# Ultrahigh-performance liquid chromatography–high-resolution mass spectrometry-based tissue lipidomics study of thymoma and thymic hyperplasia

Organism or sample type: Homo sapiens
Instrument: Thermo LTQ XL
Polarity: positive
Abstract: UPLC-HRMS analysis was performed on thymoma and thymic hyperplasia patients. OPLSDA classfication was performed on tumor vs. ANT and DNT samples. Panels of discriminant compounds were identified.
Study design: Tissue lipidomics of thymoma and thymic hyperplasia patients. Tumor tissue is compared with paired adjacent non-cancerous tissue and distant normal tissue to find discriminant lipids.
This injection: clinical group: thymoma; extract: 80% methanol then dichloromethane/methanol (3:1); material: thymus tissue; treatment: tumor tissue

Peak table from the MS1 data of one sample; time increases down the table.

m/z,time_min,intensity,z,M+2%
384.337,9.96,1.5e4,-,-
429.397,9.96,1.4e4,-,-
810.644,9.96,1.3e4,-,-
142.026,9.96,1.2e4,-,-
790.601,9.96,1.1e4,-,-
812.507,9.98,1.1e4,-,-
760.624,9.99,1.9e4,-,-
780.592,10.01,3.7e4,1,-
820.583,10.01,3.7e4,1,-
198.253,10.01,3.4e4,-,-
813.549,10.01,2.9e4,-,-
966.125,10.01,1.2e4,-,-
740.560,10.01,1.1e4,-,-
584.525,10.02,2.4e4,-,-
813.549,10.02,2.0e4,-,-
793.553,10.02,1.3e4,-,-
681.485,10.04,3.0e4,-,-
769.576,10.04,1.7e4,-,-
810.646,10.04,1.2e4,-,-
748.529,10.04,1.1e4,-,-
804.574,10.05,2.4e4,-,-
304.300,10.05,1.7e4,-,-
818.580,10.05,1.5e4,-,-
665.511,10.05,1.4e4,-,-
872.650,10.05,1.4e4,-,-
811.667,10.05,1.1e4,-,-
760.568,10.06,3.4e4,-,-
551.558,10.06,2.0e4,-,-
816.628,10.06,1.4e4,-,-
200.125,10.08,2.2e4,-,-
177.034,10.10,6.6e4,-,-
826.631,10.10,3.1e4,1,-
686.572,10.11,8.7e4,-,-
550.555,10.11,5.9e4,-,-
732.591,10.11,5.0e4,1,-
752.528,10.11,2.7e4,-,-
802.622,10.11,2.3e4,-,-
676.527,10.11,2.0e4,1,-
850.657,10.11,1.9e4,-,-
688.589,10.11,1.2e4,-,-
746.543,10.11,1.1e4,-,-
865.649,10.12,7.2e4,-,-
754.589,10.12,1.7e4,-,-
805.577,10.12,1.0e4,-,-
629.530,10.14,1.7e4,-,-
688.576,10.14,1.1e4,-,-
849.654,10.15,5.2e4,-,-
198.253,10.15,3.3e4,-,-
605.514,10.15,1.5e4,1,-
839.682,10.15,1.2e4,-,-
797.665,10.15,1.2e4,-,-
841.640,10.17,6.7e4,1,-
200.123,10.17,2.6e4,-,-
800.486,10.17,1.4e4,-,-
384.337,10.17,1.2e4,-,-
773.591,10.17,1.1e4,-,-
752.530,10.18,6.4e4,1,-
838.597,10.18,3.1e4,1,-
786.570,10.18,1.9e4,1,-
770.619,10.18,1.6e4,1,-
630.528,10.18,1.3e4,-,-
838.663,10.20,4.1e4,1,-
770.549,10.20,2.3e4,1,-
734.547,10.20,1.6e4,-,-
384.358,10.20,1.4e4,-,-
702.570,10.20,1.4e4,-,-
753.614,10.20,1.4e4,-,-
198.256,10.21,3.6e4,-,-
792.583,10.23,1.1e4,-,-
747.633,10.24,1.8e4,-,-
188.143,10.24,1.6e4,-,-
768.573,10.24,1.5e4,-,-
630.516,10.24,1.4e4,-,-
384.336,10.24,1.2e4,-,-
752.501,10.26,2.9e4,1,-
752.630,10.26,2.9e4,1,-
752.618,10.26,2.3e4,-,-
752.665,10.26,1.4e4,-,-
838.717,10.26,1.1e4,-,-
198.257,10.27,3.3e4,-,-
752.652,10.27,1.5e4,-,-
713.591,10.27,1.5e4,-,-
732.555,10.29,6.0e4,1,-
752.492,10.29,2.1e4,1,-
797.646,10.29,1.9e4,-,-
781.581,10.29,1.3e4,-,-
761.625,10.29,1.3e4,-,-
653.529,10.29,1.1e4,-,-
812.543,10.30,4.1e4,-,-
429.375,10.30,1.6e4,-,-
752.596,10.32,5.1e4,-,-
753.533,10.32,2.4e4,-,-
839.679,10.32,1.3e4,-,-
838.598,10.33,2.6e4,-,-
810.580,10.33,1.3e4,-,-
631.470,10.35,9.0e4,1,7
734.546,10.35,2.0e4,-,-
838.583,10.35,1.5e4,-,-
860.612,10.35,1.3e4,-,-
838.701,10.35,1.2e4,-,-
